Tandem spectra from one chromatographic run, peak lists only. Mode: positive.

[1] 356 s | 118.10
(55.933,0.14)
(58.064,1.00)
(59.072,0.28)
(59.079,0.09)
(59.932,0.06)
(61.928,0.03)
(71.928,0.30)
(72.937,0.59)
(76.930,0.06)
(89.939,0.33)

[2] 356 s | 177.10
(55.934,0.95)
(71.933,0.50)
(72.936,1.00)
(91.055,0.56)
(96.967,0.38)
(117.069,0.21)
(117.932,0.37)
(121.019,0.43)
(121.060,0.43)
(131.082,0.45)
(135.923,0.46)
(135.945,0.68)
(149.021,0.36)
(149.096,0.12)

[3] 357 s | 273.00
(84.041,0.34)
(114.053,0.78)
(139.993,0.29)
(142.049,0.44)
(159.079,0.77)
(167.987,0.16)
(186.004,1.00)

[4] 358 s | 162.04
(57.936,0.05)
(73.028,1.00)
(77.040,0.08)
(84.959,0.03)
(98.961,0.09)
(115.051,0.10)
(116.064,0.37)
(116.077,0.12)
(144.064,0.22)

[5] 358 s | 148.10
(61.927,0.85)
(65.939,1.00)
(77.035,0.81)

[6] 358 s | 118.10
(55.934,0.15)
(56.941,0.03)
(58.065,1.00)
(59.073,0.22)
(59.930,0.04)
(61.925,0.02)
(71.929,0.13)
(72.078,0.03)
(72.936,0.44)
(76.928,0.05)
(89.938,0.07)

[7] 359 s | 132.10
(51.024,0.07)
(62.928,0.13)
(71.928,0.16)
(72.936,0.59)
(73.936,0.14)
(86.097,0.49)
(89.940,0.20)
(90.903,1.00)
(90.941,0.12)
(104.050,0.09)

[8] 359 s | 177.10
(55.934,0.21)
(65.037,0.23)
(72.937,0.16)
(77.035,0.25)
(79.054,0.17)
(89.936,0.27)
(90.905,0.18)
(91.055,0.27)
(94.899,0.65)
(96.960,0.52)
(112.963,0.10)
(115.047,0.31)
(115.061,0.10)
(117.066,0.21)
(117.075,0.21)
(117.935,0.93)
(130.968,0.33)
(131.084,0.98)
(135.925,1.00)
(149.020,0.64)
(149.093,0.58)
(158.958,0.72)

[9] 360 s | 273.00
(134.985,1.00)
(153.015,0.27)
(227.120,0.65)

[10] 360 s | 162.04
(57.932,0.06)
(66.046,0.03)
(70.064,0.11)
(73.028,1.00)
(116.069,0.19)

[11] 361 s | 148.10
(51.021,0.29)
(77.037,0.70)
(84.041,0.04)
(91.050,0.09)
(93.067,0.12)
(102.033,0.41)
(102.957,0.10)
(103.054,1.00)
(120.079,0.70)

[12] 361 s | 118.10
(55.053,0.05)
(55.933,0.14)
(58.065,1.00)
(59.073,0.39)
(71.929,0.23)
(72.936,0.70)
(76.930,0.03)
(89.940,0.22)
(91.056,0.02)

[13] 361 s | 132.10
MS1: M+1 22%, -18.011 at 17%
(55.018,0.02)
(55.933,0.06)
(62.928,0.10)
(69.068,0.03)
(71.928,0.13)
(72.936,0.23)
(73.938,0.12)
(77.036,0.05)
(86.095,1.00)
(89.936,0.02)
(89.944,0.06)
(90.902,0.39)
(90.937,0.02)
(113.954,0.05)
(132.100,0.21)

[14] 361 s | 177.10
(55.935,0.11)
(67.051,0.08)
(71.931,0.12)
(72.939,0.24)
(90.904,0.05)
(94.901,0.33)
(96.958,0.14)
(115.054,0.20)
(117.933,0.10)
(121.083,0.05)
(130.928,0.05)
(131.042,0.05)
(131.084,0.16)
(135.927,0.22)
(149.022,1.00)
(159.072,0.42)

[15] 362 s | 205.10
(91.053,0.20)
(115.054,0.55)
(117.053,0.17)
(118.063,0.62)
(118.071,0.11)
(118.083,0.11)
(128.909,0.12)
(130.061,0.24)
(130.923,0.35)
(132.079,0.95)
(143.073,0.62)
(146.065,1.00)
(159.044,0.13)
(188.069,0.71)

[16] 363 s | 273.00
(96.976,0.15)
(96.989,0.05)
(98.061,0.10)
(99.981,0.23)
(113.962,1.00)
(114.969,0.11)
(126.983,0.17)
(140.988,0.25)
(141.988,0.18)
(141.995,0.06)
(143.973,0.37)
(166.998,0.98)
(171.979,0.07)
(173.024,0.27)
(183.034,0.28)
(185.978,0.42)
(185.991,0.14)
(188.038,0.85)
(201.120,0.29)
(202.086,0.66)
(232.028,0.39)

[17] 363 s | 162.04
(70.062,0.21)
(73.028,1.00)
(77.042,0.06)
(89.041,0.09)
(99.968,0.09)
(116.067,0.64)
(134.029,0.03)

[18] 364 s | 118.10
(55.930,0.03)
(55.936,0.05)
(56.047,0.04)
(58.065,1.00)
(59.073,0.41)
(59.929,0.04)
(71.930,0.20)
(72.082,0.03)
(72.937,0.62)
(76.935,0.05)
(89.940,0.19)

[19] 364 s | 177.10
(55.931,0.52)
(65.034,0.07)
(71.929,0.21)
(72.936,0.82)
(90.899,0.31)
(91.049,0.15)
(94.898,0.47)
(96.965,0.32)
(115.058,0.35)
(117.068,0.35)
(117.939,0.35)
(131.047,0.37)
(149.022,1.00)
(177.103,0.32)

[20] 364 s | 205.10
(56.961,0.15)
(115.052,0.16)
(117.063,0.49)
(118.066,0.33)
(130.065,0.17)
(130.928,0.06)
(146.061,1.00)
(149.021,0.12)
(159.009,0.96)
(161.095,0.19)
(187.102,0.27)
(188.074,0.65)

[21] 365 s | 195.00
(55.933,0.04)
(58.064,0.08)
(77.041,0.19)
(78.039,0.11)
(79.053,0.19)
(91.055,0.14)
(94.070,0.07)
(103.053,0.13)
(104.055,0.44)
(104.962,0.08)
(107.047,0.03)
(108.054,0.05)
(109.065,0.08)
(120.083,0.18)
(121.085,1.00)
(131.084,0.20)
(135.082,0.03)
(135.116,0.28)
(149.093,0.18)
(159.078,0.03)
(177.023,0.10)
(177.086,0.23)

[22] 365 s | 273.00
(113.963,0.10)
(127.867,0.41)
(156.978,0.69)
(168.864,0.59)
(171.958,0.24)
(188.047,1.00)
(255.040,0.44)

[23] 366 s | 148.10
(51.022,0.26)
(56.963,0.09)
(61.926,0.13)
(77.039,0.98)
(81.000,0.11)
(91.052,0.19)
(93.074,0.31)
(102.033,0.08)
(103.053,1.00)
(105.073,0.17)
(119.073,0.13)
(120.048,0.18)
(120.082,0.97)
(130.036,0.28)

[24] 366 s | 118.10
(55.052,0.02)
(55.932,0.03)
(55.938,0.07)
(58.065,1.00)
(59.072,0.29)
(59.930,0.02)
(71.926,0.14)
(72.079,0.05)
(72.937,0.44)
(81.001,0.03)
(89.940,0.14)

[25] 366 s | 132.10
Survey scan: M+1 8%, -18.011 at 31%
(55.936,0.13)
(62.984,0.03)
(71.930,0.19)
(72.934,0.71)
(72.942,0.11)
(73.937,0.25)
(77.038,0.09)
(86.096,0.15)
(89.942,0.09)
(90.901,1.00)
(90.938,0.22)
(90.943,0.06)
(113.957,0.26)
(132.102,0.07)

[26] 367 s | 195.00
(55.054,0.75)
(56.966,0.15)
(69.070,0.17)
(84.087,0.14)
(91.055,0.27)
(111.079,0.32)
(119.020,0.11)
(120.997,0.45)
(121.062,0.42)
(121.082,0.28)
(123.011,0.17)
(135.011,0.24)
(135.043,0.18)
(135.077,0.29)
(136.045,0.47)
(139.007,1.00)
(140.012,0.54)
(141.002,0.12)
(153.972,0.25)
(159.013,0.19)
(163.073,0.26)
(165.065,0.13)

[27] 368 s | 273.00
(84.081,0.05)
(98.976,0.13)
(116.951,0.06)
(128.982,0.15)
(129.985,0.09)
(138.986,0.12)
(139.007,0.03)
(156.979,0.49)
(157.087,0.19)
(157.983,0.79)
(158.993,0.15)
(159.998,0.20)
(160.012,0.07)
(179.053,0.07)
(186.011,0.05)
(195.031,0.14)
(213.035,0.08)
(214.004,0.78)
(231.014,0.08)
(232.015,1.00)

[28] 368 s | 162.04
(57.033,0.07)
(70.063,0.20)
(73.028,1.00)
(92.048,0.06)
(116.072,0.88)
(144.045,0.07)

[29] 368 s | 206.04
(73.028,1.00)

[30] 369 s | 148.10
(56.964,0.69)
(77.039,0.80)
(120.082,1.00)
(130.035,0.26)
(132.082,0.26)

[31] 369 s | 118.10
(55.933,0.10)
(57.888,0.03)
(58.065,1.00)
(59.072,0.18)
(71.927,0.20)
(72.938,0.47)
(74.060,0.03)
(81.012,0.08)
(89.938,0.14)

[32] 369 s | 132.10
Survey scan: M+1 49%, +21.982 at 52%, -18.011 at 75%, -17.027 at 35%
(55.935,0.20)
(62.932,0.80)
(71.925,0.31)
(72.935,0.70)
(73.941,0.24)
(86.094,0.17)
(86.102,0.34)
(90.903,1.00)
(90.944,0.65)

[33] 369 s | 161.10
(133.064,1.00)

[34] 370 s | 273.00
(99.975,0.04)
(112.984,0.04)
(129.097,0.18)
(156.980,1.00)
(157.982,0.53)
(158.993,0.05)
(171.967,0.10)
(195.032,0.17)
(197.076,0.06)
(213.041,0.35)
(214.003,0.39)
(214.017,0.18)
(214.049,0.23)
(231.015,0.18)
(232.020,0.95)

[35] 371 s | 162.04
(55.936,0.09)
(57.934,0.04)
(70.064,0.08)
(70.068,0.03)
(73.027,1.00)
(89.041,0.24)
(94.062,0.06)
(116.045,0.56)
(116.059,0.11)
(116.071,0.31)
(117.036,0.06)
(120.049,0.04)
(144.044,0.77)
(144.064,0.24)

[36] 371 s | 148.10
(61.928,1.00)
(72.937,0.79)
(77.041,0.61)
(102.955,0.47)
(130.052,0.26)

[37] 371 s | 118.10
(55.934,0.14)
(56.961,0.03)
(58.065,1.00)
(59.073,0.36)
(71.928,0.23)
(72.937,0.58)
(89.939,0.26)

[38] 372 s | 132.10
(55.935,0.27)
(56.937,0.13)
(62.927,0.07)
(71.925,0.02)
(71.932,0.12)
(72.938,0.61)
(73.939,0.11)
(77.038,0.09)
(86.095,0.14)
(89.942,0.17)
(90.902,1.00)
(90.938,0.21)
(103.952,0.03)
(113.956,0.16)

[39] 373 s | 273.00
(123.085,0.09)
(199.004,0.22)
(201.104,1.00)

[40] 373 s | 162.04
(61.010,0.03)
(70.065,0.16)
(73.028,0.80)
(89.036,0.36)
(90.035,0.04)
(91.054,0.03)
(98.960,0.16)
(116.048,0.35)
(116.069,0.18)
(144.042,1.00)

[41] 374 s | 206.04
(73.029,1.00)
(103.056,0.65)
(132.082,0.73)
(132.992,0.25)
(160.113,0.27)
(188.072,0.29)

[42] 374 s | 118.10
(55.933,0.09)
(55.955,0.02)
(58.065,1.00)
(59.072,0.26)
(59.929,0.02)
(65.038,0.03)
(71.928,0.23)
(72.936,0.52)
(76.931,0.07)
(89.940,0.12)

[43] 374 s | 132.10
(55.935,0.19)
(57.033,0.06)
(62.929,0.20)
(62.985,0.06)
(71.928,0.27)
(72.930,0.22)
(72.937,0.21)
(73.936,0.04)
(73.945,0.06)
(77.042,0.02)
(86.093,0.05)
(89.939,0.31)
(90.901,1.00)
(90.941,0.04)

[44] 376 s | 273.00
(125.063,1.00)

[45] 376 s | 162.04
(70.067,0.19)
(73.028,1.00)
(74.937,0.05)
(82.014,0.03)
(89.034,0.04)
(116.054,0.08)
(116.072,0.29)
(144.037,0.05)
(144.047,0.05)
(144.066,0.05)
(147.099,0.05)

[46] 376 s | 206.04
(130.063,0.26)
(131.046,0.13)
(160.042,0.57)
(160.082,1.00)
(189.925,0.16)

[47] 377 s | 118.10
(55.934,0.20)
(58.065,1.00)
(59.073,0.20)
(71.928,0.19)
(72.079,0.04)
(72.936,0.65)
(76.932,0.05)
(89.941,0.09)

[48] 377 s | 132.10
(55.934,0.18)
(61.926,0.06)
(62.928,0.21)
(71.929,0.16)
(72.931,0.26)
(72.939,0.19)
(73.937,0.06)
(89.938,0.13)
(90.903,1.00)
(90.936,0.05)
(113.961,0.17)

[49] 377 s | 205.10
(55.054,0.23)
(70.072,0.70)
(86.094,0.29)
(87.100,0.19)
(91.055,0.30)
(118.066,0.45)
(131.068,0.24)
(131.073,0.60)
(142.066,0.12)
(149.028,0.25)
(149.087,0.13)
(159.016,0.39)
(159.114,0.72)
(188.071,1.00)
(205.098,0.45)

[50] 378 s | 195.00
(89.037,1.00)
(107.049,0.32)
(117.036,0.50)
(120.058,0.11)
(135.044,0.24)
(137.057,0.60)
(145.030,0.25)
(149.094,0.13)
(165.069,0.53)
(177.058,0.83)
(177.070,0.69)

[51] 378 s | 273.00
(163.108,0.20)
(255.163,1.00)

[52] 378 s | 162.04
(70.066,0.17)
(73.028,1.00)
(75.026,0.14)
(99.969,0.04)
(116.072,0.37)

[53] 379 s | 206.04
(77.037,0.22)
(86.096,0.18)
(103.047,0.06)
(116.052,0.48)
(118.061,0.10)
(118.070,0.28)
(131.049,1.00)
(132.046,0.22)
(132.075,0.15)
(133.075,0.22)
(142.064,0.34)
(150.024,0.23)
(160.075,0.48)
(160.128,0.16)
(188.070,0.09)

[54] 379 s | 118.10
(55.934,0.18)
(58.065,1.00)
(59.073,0.26)
(71.928,0.16)
(72.936,0.45)
(76.932,0.06)
(89.940,0.12)

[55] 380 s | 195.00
(93.067,0.41)
(105.065,0.29)
(114.965,0.46)
(121.062,0.16)
(121.084,0.63)
(135.117,0.33)
(163.073,1.00)

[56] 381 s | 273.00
(55.934,0.04)
(56.938,0.04)
(79.054,0.10)
(84.045,0.05)
(96.974,0.05)
(110.980,0.12)
(120.971,0.58)
(125.004,0.09)
(138.979,0.13)
(148.978,0.25)
(152.999,0.39)
(154.975,0.10)
(168.994,0.07)
(171.008,0.22)
(184.988,0.19)
(196.986,1.00)
(215.006,0.78)
(225.000,0.12)
(229.037,0.04)
(254.875,0.04)
(255.032,0.18)
(255.137,0.04)

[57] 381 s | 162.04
(55.933,0.04)
(55.937,0.06)
(70.066,0.15)
(73.027,1.00)
(82.017,0.05)
(115.939,0.08)
(116.068,0.34)
(116.081,0.06)

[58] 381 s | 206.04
(77.041,0.10)
(78.043,0.09)
(92.057,0.09)
(103.061,0.08)
(104.057,0.19)
(105.069,0.07)
(106.074,0.15)
(116.057,0.13)
(117.058,0.09)
(118.062,0.25)
(119.070,0.13)
(120.076,0.17)
(130.063,0.13)
(131.066,0.50)
(132.045,0.05)
(132.079,0.25)
(133.083,1.00)
(147.061,0.06)
(151.096,0.06)
(160.072,0.07)
(160.091,0.31)
(179.094,0.07)

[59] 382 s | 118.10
(55.933,0.14)
(58.064,1.00)
(59.071,0.20)
(71.929,0.18)
(72.936,0.74)
(76.933,0.02)
(89.939,0.22)
(91.055,0.09)

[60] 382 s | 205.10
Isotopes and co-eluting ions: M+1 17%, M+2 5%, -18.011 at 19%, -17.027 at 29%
(77.038,0.07)
(79.054,0.09)
(91.052,0.09)
(103.053,0.16)
(105.069,0.12)
(107.048,0.06)
(115.052,0.09)
(117.056,0.15)
(118.063,0.17)
(119.072,0.13)
(120.081,0.07)
(130.064,0.33)
(131.048,0.05)
(132.080,1.00)
(146.060,0.03)
(150.091,0.03)
(159.090,0.23)
(178.085,0.17)
(188.069,0.04)

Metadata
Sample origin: Mus musculus
Acquired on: ABI Sciex 5600 TripleTOF
Study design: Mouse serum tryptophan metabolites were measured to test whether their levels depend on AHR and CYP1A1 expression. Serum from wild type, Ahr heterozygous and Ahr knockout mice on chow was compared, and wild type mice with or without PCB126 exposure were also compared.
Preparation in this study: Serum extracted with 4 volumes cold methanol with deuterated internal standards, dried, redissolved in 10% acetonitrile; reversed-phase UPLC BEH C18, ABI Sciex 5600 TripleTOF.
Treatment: none (chow diet)
Genotype: wild type
Material: serum
Run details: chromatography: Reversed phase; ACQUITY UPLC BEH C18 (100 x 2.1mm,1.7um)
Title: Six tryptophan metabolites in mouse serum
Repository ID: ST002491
